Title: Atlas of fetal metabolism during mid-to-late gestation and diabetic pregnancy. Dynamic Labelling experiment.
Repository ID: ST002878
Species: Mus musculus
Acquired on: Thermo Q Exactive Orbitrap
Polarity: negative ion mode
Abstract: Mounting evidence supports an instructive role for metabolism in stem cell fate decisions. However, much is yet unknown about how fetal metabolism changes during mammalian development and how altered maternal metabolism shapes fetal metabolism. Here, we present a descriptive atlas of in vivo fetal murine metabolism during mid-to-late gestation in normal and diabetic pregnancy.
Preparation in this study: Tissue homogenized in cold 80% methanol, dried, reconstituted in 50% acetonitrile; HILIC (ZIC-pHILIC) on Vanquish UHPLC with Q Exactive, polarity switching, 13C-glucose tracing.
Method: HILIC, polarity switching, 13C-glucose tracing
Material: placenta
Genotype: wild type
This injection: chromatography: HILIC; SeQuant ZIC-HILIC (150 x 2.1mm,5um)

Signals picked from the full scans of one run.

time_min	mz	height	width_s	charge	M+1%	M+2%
18.72	310.885	9.5e3	33	-	-	-
18.72	204.088	8.6e3	46	-	-	-
18.83	101.034	7.9e3	23	-	-	-
18.88	156.955	1.2e4	46	-	-	-
18.88	118.950	9.1e3	59	-	-	-
18.94	208.097	1.1e4	204	-	-	-
18.94	136.890	9.7e3	62	-	-	-
18.94	358.847	9.0e3	39	-	-	-
18.94	196.909	7.8e3	33	-	-	-
18.99	297.046	9.6e3	36	-	-	-
18.99	117.044	7.9e3	59	-	-	-
19.10	652.759	1.2e4	69	-	-	-
19.10	182.987	9.6e3	69	-	-	-
19.10	220.948	8.9e3	26	-	-	-
19.16	118.008	1.4e5	490	-	-	-
19.16	166.046	1.8e4	62	-	-	-
19.16	139.013	8.7e3	29	-	-	-
19.16	122.071	7.6e3	20	-	-	-
19.21	385.860	1.1e4	95	-	-	-
19.21	160.891	9.3e3	26	-	-	-
19.32	117.065	7.8e3	26	-	-	-
19.37	388.029	1.7e4	387	-	-	-
19.37	398.839	1.1e4	254	-	-	-
19.37	442.830	8.1e3	29	-	-	-
19.43	276.900	5.2e4	524	-	-	-
19.43	255.918	2.8e4	494	-	-	-
19.48	392.875	2.4e4	334	-	-	-
19.48	158.943	9.9e3	26	-	-	-
19.54	176.082	9.8e3	23	-	-	-
19.59	334.884	1.5e4	448	-	-	-
19.59	94.995	9.7e3	111	-	-	-
19.59	239.870	8.3e3	39	-	-	-
19.65	129.029	9.7e3	39	-	-	-
19.65	198.948	8.6e3	33	-	-	-
19.70	492.833	2.6e4	374	-	-	-
19.70	176.894	1.2e4	98	-	-	-
19.70	652.759	9.8e3	29	-	-	-
19.76	547.953	2.1e4	477	-	-	-
19.76	414.856	2.0e4	377	-	-	-
19.76	214.926	1.9e4	364	-	-	-
19.76	212.974	1.2e4	127	-	-	-
19.76	297.046	8.5e3	26	-	-	-
19.86	276.925	1.8e4	370	-	-	-
19.86	470.851	1.7e4	314	-	-	-
19.86	169.061	7.6e3	29	-	-	-
19.92	254.930	4.1e4	350	-	-	-
19.92	330.859	1.7e4	272	-	-	-
19.92	352.841	1.3e4	259	-	-	-
19.92	276.943	8.4e3	36	-	-	-
19.97	315.884	2.9e4	481	-	-	-
19.97	296.874	2.0e4	467	-	-	-
19.97	337.866	1.7e4	507	-	-	-
19.97	370.851	1.2e4	134	-	-	-
19.97	159.892	8.8e3	36	-	-	-
20.03	330.920	3.4e4	350	-	-	-
20.03	270.893	1.9e4	347	-	-	-
20.03	156.947	1.3e4	455	-	-	-
20.03	308.057	1.0e4	16	-	-	-
20.03	210.925	9.7e3	26	-	-	-
20.03	123.038	8.6e3	59	-	-	-
20.08	488.862	2.6e4	337	-	-	-
20.08	166.046	1.9e4	114	-	-	-
20.08	156.955	1.6e4	192	-	-	-
20.08	173.969	1.6e4	390	-	-	-
20.08	507.961	1.3e4	414	-	-	-
20.08	233.936	1.2e4	256	-	-	-
20.08	123.030	1.0e4	23	-	-	-
20.08	109.003	8.9e3	20	-	-	-
20.13	251.946	3.9e4	367	-	-	-
20.13	407.900	3.3e4	153	-	-	-
20.13	310.913	2.9e4	457	-	-	-
20.13	252.944	2.6e4	370	-	-	-
20.13	156.907	1.1e4	114	-	-	-
20.13	229.071	1.0e4	39	-	-	-
20.19	292.916	5.3e4	321	-	-	-
20.19	352.882	2.4e4	284	-	-	-
20.19	316.882	1.8e4	471	-	-	-
20.19	630.776	1.3e4	276	-	-	-
20.19	71.012	1.1e4	98	-	-	-
20.19	153.091	1.0e4	75	-	-	-
20.25	332.896	2.9e4	454	-	-	-
20.25	408.899	2.1e4	163	-	-	-
20.25	412.861	1.2e4	95	-	-	-
20.25	198.948	8.9e3	26	-	-	-
20.25	139.075	8.7e3	39	-	-	-
20.30	155.958	2.6e4	403	-	-	-
20.30	184.937	2.4e4	477	-	-	-
20.30	396.024	1.2e4	49	-	-	-
20.35	406.901	1.6e5	295	-	-	-
20.35	447.995	2.9e4	400	-	-	-
20.35	143.914	1.1e4	262	-	-	-
20.35	176.056	1.0e4	32	-	-	-
20.35	227.092	1.0e4	49	-	-	-
20.35	308.056	9.8e3	29	-	-	-
20.35	272.941	9.4e3	23	-	-	-
20.35	174.953	9.1e3	52	-	-	-
20.41	154.971	1.2e5	327	-	-	-
20.41	232.936	1.0e5	430	-	-	-
20.41	176.940	8.3e4	483	-	-	-
20.41	370.892	2.9e4	321	-	-	-
20.41	430.859	1.8e4	163	-	-	-
20.41	552.799	1.8e4	317	-	-	-
20.41	525.971	1.3e4	341	-	-	-
20.41	94.982	1.1e4	19	-	-	-
20.46	448.870	2.7e4	203	-	-	-
20.46	204.088	1.1e4	59	-	-	-
20.46	526.846	1.1e4	72	-	-	-
20.51	410.885	2.2e4	337	-	-	-
20.51	150.000	1.1e4	62	-	-	-
20.57	329.923	4.8e4	387	-	-	-
20.57	232.948	4.5e4	327	-	-	-
20.57	136.948	2.6e4	450	-	-	-
20.57	76.981	1.8e4	367	-	-	-
20.57	388.891	1.4e4	150	-	-	-
20.57	137.023	1.1e4	583	-	-	-
20.57	105.054	1.0e4	33	-	-	-
20.62	214.938	1.5e4	278	-	-	-
20.62	274.918	1.3e4	295	-	-	-
20.62	207.113	9.2e3	49	-	-	-
20.68	566.839	2.3e4	327	-	-	-
20.68	118.050	1.0e4	23	-	-	-
20.68	186.932	8.6e3	26	-	-	-
20.73	162.956	4.2e4	186	-	-	-
20.73	332.908	2.4e4	340	-	-	-
20.73	198.965	1.2e4	85	-	-	-
20.79	194.951	1.4e5	494	-	-	-
20.79	314.897	1.4e4	321	-	-	-
20.79	174.966	1.2e4	278	-	-	-
20.79	168.076	1.2e4	42	-	-	-
20.79	165.066	9.7e3	49	-	-	-
20.79	292.874	9.6e3	62	-	-	-
20.84	392.862	3.9e4	464	-	-	-
20.84	96.996	2.1e4	390	-	-	-
20.84	166.046	2.0e4	55	-	-	-
20.84	169.060	9.9e3	39	-	-	-
20.84	306.080	9.9e3	98	-	-	-
20.84	272.941	9.8e3	49	-	-	-
20.84	242.103	9.7e3	52	-	-	-
20.90	94.982	1.2e4	49	-	-	-
20.90	96.991	1.0e4	49	-	-	-
20.90	207.051	9.6e3	33	-	-	-
20.95	354.902	1.6e4	294	-	-	-
20.95	514.815	1.1e4	43	-	-	-
20.95	198.948	8.3e3	23	-	-	-
21.01	288.069	3.4e4	360	-	-	-
21.01	174.077	1.0e4	79	-	-	-
21.06	336.879	8.2e3	33	-	-	-
21.11	94.008	2.4e4	258	-	-	-
21.11	106.048	9.2e3	49	-	-	-
21.17	154.024	1.1e4	39	-	-	-
21.17	157.060	1.1e4	43	-	-	-
21.17	277.183	9.6e3	62	-	-	-
21.23	198.965	1.2e4	30	-	-	-
21.23	412.861	1.0e4	42	-	-	-
21.23	158.046	9.5e3	23	-	-	-
21.23	197.081	8.6e3	20	-	-	-
21.28	366.046	1.6e4	327	-	-	-
21.28	226.072	1.1e4	85	-	-	-
21.28	139.075	9.9e3	46	-	-	-
21.39	137.023	1.2e4	23	-	-	-
21.39	125.096	1.1e4	62	-	-	-
21.39	165.029	1.1e4	26	-	-	-
21.39	126.066	1.0e4	65	-	-	-
21.39	630.777	9.5e3	23	-	-	-
21.39	182.987	9.2e3	20	-	-	-
21.44	469.976	1.8e4	417	-	-	-
21.44	94.988	1.3e4	304	-	-	-
21.50	226.108	1.1e4	196	-	-	-
21.50	229.071	1.1e4	23	-	-	-
21.50	156.102	1.1e4	144	-	-	-
21.55	194.963	4.1e4	360	-	-	-
21.55	355.097	1.7e4	540	-	-	-
21.55	253.085	1.1e4	23	-	-	-
21.66	209.090	1.1e4	101	-	-	-
21.66	206.067	1.1e4	39	-	-	-
21.66	118.003	1.1e4	55	-	-	-
21.71	120.044	8.9e3	36	-	-	-
21.77	354.890	1.4e4	364	-	-	-
21.82	234.956	2.0e4	374	-	-	-
21.82	134.893	1.6e4	101	-	-	-
21.82	158.046	8.5e3	26	-	-	-
21.88	314.910	9.7e3	29	-	-	-
21.88	121.064	9.1e3	42	-	-	-
21.98	188.045	1.3e4	121	-	-	-
21.98	262.144	1.3e4	241	-	-	-
21.98	106.016	9.3e3	36	-	-	-
22.04	89.013	9.8e3	39	-	-	-
22.09	377.141	1.8e4	357	-	-	-
22.09	177.091	9.6e3	62	-	-	-
22.15	196.097	1.1e4	52	-	-	-
22.15	151.013	1.0e4	29	-	-	-
22.20	253.085	1.1e4	45	-	-	-
22.26	136.039	2.0e4	264	-	-	-
22.26	174.966	1.1e4	23	-	-	-
22.31	125.023	1.1e4	33	-	-	-
22.31	327.984	1.0e4	26	-	-	-
22.36	294.923	2.3e4	387	-	-	-
22.36	166.046	1.9e4	153	-	-	-
22.36	229.072	1.1e4	29	-	-	-
22.36	139.039	1.1e4	23	-	-	-
22.36	84.044	1.0e4	23	-	-	-
22.42	89.041	1.2e4	33	-	-	-
22.47	161.082	1.1e4	65	-	-	-
22.58	234.944	6.1e4	513	-	-	-
22.58	131.070	1.1e4	111	-	-	-
22.58	168.065	1.1e4	46	-	-	-
22.58	498.797	1.0e4	16	-	-	-
22.64	100.003	5.4e4	147	-	-	-
22.64	316.892	4.8e4	523	-	-	-
22.64	416.852	2.9e4	121	-	-	-
22.64	216.933	2.4e4	479	-	-	-
22.64	155.081	1.9e4	235	-	-	-
22.64	114.950	1.8e4	222	-	-	-
22.64	147.055	1.7e4	241	-	-	-
22.64	208.097	9.9e3	13	-	-	-
22.64	205.159	9.5e3	26	-	-	-
22.69	266.928	6.1e4	36	-	-	-
22.69	382.864	5.0e4	29	-	-	-
22.69	300.916	3.5e4	62	-	-	-
22.69	482.823	3.0e4	42	-	-	-
22.69	274.937	1.2e4	26	-	-	-
22.75	200.956	5.2e4	200	-	-	-
22.75	120.995	4.7e4	159	-	-	-
22.75	310.877	4.3e4	36	-	-	-
22.75	240.949	3.9e4	59	-	-	-
22.75	448.835	3.0e4	23	-	-	-
22.75	355.877	2.7e4	32	-	-	-
22.75	406.880	2.3e4	19	-	-	-
22.75	143.045	2.3e4	91	-	-	-
22.75	340.908	2.2e4	26	-	-	-
22.75	165.029	1.4e4	71	-	-	-
22.80	306.921	5.2e4	23	-	-	-
22.80	155.045	4.2e4	137	-	-	-
22.80	350.869	3.8e4	32	-	-	-
22.80	137.045	2.8e4	150	-	-	-
22.80	280.941	2.3e4	42	-	-	-
22.80	488.827	2.1e4	36	-	-	-
22.80	346.913	2.1e4	13	-	-	-
22.80	215.092	1.6e4	512	-	-	-
22.80	164.081	1.5e4	330	-	-	-
22.80	366.887	1.5e4	13	-	-	-
22.80	147.019	1.5e4	55	-	-	-
22.80	123.030	1.4e4	127	-	-	-
22.85	137.034	1.5e5	144	-	-	-
22.85	113.034	1.5e5	133	-	-	-
22.85	99.019	1.3e5	133	-	-	-
22.85	119.024	1.2e5	137	-	-	-
22.85	138.029	8.1e4	144	-	-	-
22.85	146.035	7.8e4	189	-	-	-
22.85	135.019	5.5e4	134	-	-	-
22.85	372.892	5.3e4	20	-	-	-
22.85	141.029	5.2e4	140	-	-	-
22.85	154.061	4.5e4	150	-	-	-
22.85	162.030	4.2e4	144	-	-	-
22.85	126.029	4.2e4	140	-	-	-
22.85	153.029	4.1e4	134	-	-	-
22.85	203.056	3.5e4	114	-	-	-
22.85	177.040	3.4e4	88	-	-	-
22.85	182.056	3.4e4	130	-	-	-
22.85	116.034	3.1e4	241	-	-	-
22.85	112.003	2.9e4	120	-	-	-
22.85	127.013	2.7e4	166	-	-	-
22.85	129.029	2.7e4	117	-	-	-
22.85	141.066	2.7e4	238	-	-	-
22.85	138.055	2.4e4	268	-	-	-
22.85	189.041	2.3e4	111	-	-	-
22.85	438.864	2.3e4	13	-	-	-
22.85	190.061	2.2e4	196	-	-	-
22.85	140.034	2.1e4	101	-	-	-
22.85	109.003	2.0e4	104	-	-	-
22.85	209.067	1.8e4	147	-	-	-
22.85	540.817	1.8e4	23	-	-	-
22.85	115.013	1.8e4	137	-	-	-
22.85	735.866	1.8e4	273	-	-	-
22.85	646.782	1.5e4	36	-	-	-
22.85	192.077	1.4e4	215	-	-	-
22.85	244.083	1.4e4	169	-	-	-
22.85	206.056	1.4e4	59	-	-	-
22.85	118.050	1.4e4	114	-	-	-
22.85	96.044	1.3e4	85	-	-	-
22.85	220.083	1.1e4	39	-	-	-
22.91	121.039	1.7e5	166	-	-	-
22.91	824.723	1.6e5	16	-	-	-
22.91	110.035	1.6e5	147	-	-	-
22.91	108.019	1.6e5	144	-	-	-
22.91	92.024	1.5e5	150	-	-	-
22.91	82.028	1.5e5	182	-	-	-
22.91	95.024	1.4e5	144	-	-	-
22.91	80.964	1.3e5	218	-	-	-
22.91	718.759	1.3e5	16	-	-	-
22.91	150.066	1.3e5	238	-	-	-
22.91	123.055	1.2e5	212	-	-	-
22.91	124.050	1.2e5	147	-	-	-
22.91	163.061	1.2e5	195	-	-	-
22.91	145.051	1.2e5	245	-	-	-
22.91	96.008	1.1e5	144	-	-	-
22.91	164.045	1.1e5	144	-	-	-
22.91	930.687	1.1e5	16	-	-	-
22.91	152.045	1.1e5	140	-	-	-
22.91	118.040	1.1e5	245	-	-	-
22.91	114.018	1.1e5	160	-	-	-
22.91	97.039	1.0e5	166	-	-	-
22.91	131.035	1.0e5	218	-	-	-
22.91	166.060	1.0e5	209	-	-	-
22.91	175.061	1.0e5	140	-	-	-
22.91	150.029	9.9e4	140	-	-	-
22.91	121.050	9.6e4	291	-	-	-
22.91	139.050	9.1e4	140	-	-	-
22.91	133.051	8.9e4	238	-	-	-
22.91	81.044	8.8e4	186	-	-	-
22.91	149.045	8.7e4	144	-	-	-
22.91	162.066	8.6e4	225	-	-	-
22.91	133.039	8.5e4	144	-	-	-
22.91	75.007	8.4e4	186	-	-	-
22.91	160.050	8.4e4	150	-	-	-
22.91	110.023	8.4e4	182	-	-	-
22.91	127.050	8.1e4	186	-	-	-
22.91	72.008	8.0e4	127	-	-	-
22.91	140.045	7.9e4	137	-	-	-
22.91	161.046	7.4e4	169	-	-	-
22.91	112.039	6.5e4	202	-	-	-
22.91	120.019	6.4e4	111	-	-	-
22.91	187.061	6.3e4	222	-	-	-
22.91	173.045	6.3e4	186	-	-	-
22.91	116.024	6.3e4	144	-	-	-
22.91	178.061	6.0e4	156	-	-	-
22.91	189.077	5.9e4	251	-	-	-
22.91	135.055	5.9e4	199	-	-	-
22.91	82.040	5.8e4	160	-	-	-
22.91	147.066	5.6e4	268	-	-	-
22.91	159.066	5.6e4	307	-	-	-
22.91	151.050	5.6e4	163	-	-	-
22.91	191.056	5.5e4	150	-	-	-
22.91	111.055	5.5e4	189	-	-	-
22.91	138.066	5.3e4	202	-	-	-
22.91	179.056	5.1e4	160	-	-	-
22.91	176.045	5.0e4	111	-	-	-
22.91	85.003	4.7e4	81	-	-	-
22.91	144.055	4.7e4	251	-	-	-
22.91	149.034	4.6e4	157	-	-	-
22.91	93.008	4.6e4	144	-	-	-
22.91	100.039	4.5e4	192	-	-	-
22.91	94.028	4.4e4	163	-	-	-
22.91	205.072	4.4e4	163	-	-	-
22.91	76.987	4.1e4	84	-	-	-
22.91	202.072	4.1e4	212	-	-	-
22.91	193.072	4.0e4	156	-	-	-
22.91	168.040	3.8e4	140	-	-	-
22.91	115.050	3.8e4	137	-	-	-
22.91	135.030	3.6e4	144	-	-	-
22.91	201.077	3.5e4	228	-	-	-
22.91	126.018	3.3e4	114	-	-	-
22.91	101.034	3.0e4	127	-	-	-
22.91	84.008	3.0e4	130	-	-	-
22.91	174.066	3.0e4	225	-	-	-
22.91	384.874	3.0e4	23	-	-	-
22.91	158.035	3.0e4	144	-	-	-
22.91	194.056	2.8e4	107	-	-	-
22.91	90.008	2.7e4	121	-	-	-
22.91	180.040	2.7e4	140	-	-	-
22.91	94.003	2.7e4	117	-	-	-
22.91	434.853	2.6e4	26	-	-	-
22.91	97.003	2.5e4	137	-	-	-
22.91	85.039	2.4e4	134	-	-	-
22.91	139.013	2.3e4	134	-	-	-
22.91	104.024	2.3e4	183	-	-	-
22.91	232.083	2.3e4	104	-	-	-
22.91	79.029	2.2e4	137	-	-	-
22.91	351.889	2.2e4	19	-	-	-
22.91	172.050	2.1e4	189	-	-	-
22.91	96.055	2.1e4	202	-	-	-
22.91	180.076	2.1e4	147	-	-	-
22.91	172.061	2.1e4	290	-	-	-
22.91	331.893	2.1e4	20	-	-	-
22.91	127.039	2.0e4	182	-	-	-
22.91	165.077	2.0e4	157	-	-	-
22.91	215.056	1.8e4	254	-	-	-
22.91	99.055	1.7e4	173	-	-	-
22.91	192.040	1.4e4	117	-	-	-
22.96	120.055	1.7e5	248	-	-	-
22.96	130.040	1.6e5	235	-	-	-
22.96	291.199	1.1e5	13	-	-	-
22.96	241.216	1.0e5	16	-	-	-
22.96	297.242	6.7e4	13	-	-	-
22.96	134.984	6.7e4	443	-	-	-
22.96	177.077	5.6e4	212	-	-	-
22.96	277.183	4.5e4	23	-	-	-
22.96	192.910	4.5e4	16	-	-	-
22.96	146.071	4.5e4	251	-	-	-
22.96	199.006	4.2e4	10	-	-	-
22.96	214.072	3.7e4	202	-	-	-
22.96	108.055	3.7e4	232	-	-	-
22.96	173.082	3.2e4	261	-	-	-
22.96	136.990	2.9e4	285	-	-	-
22.96	154.050	2.7e4	91	-	-	-
22.96	87.055	2.6e4	150	-	-	-
22.96	212.092	2.3e4	179	-	-	-
22.96	184.061	2.2e4	222	-	-	-
22.96	134.071	2.2e4	251	-	-	-
22.96	125.059	2.0e4	141	-	-	-
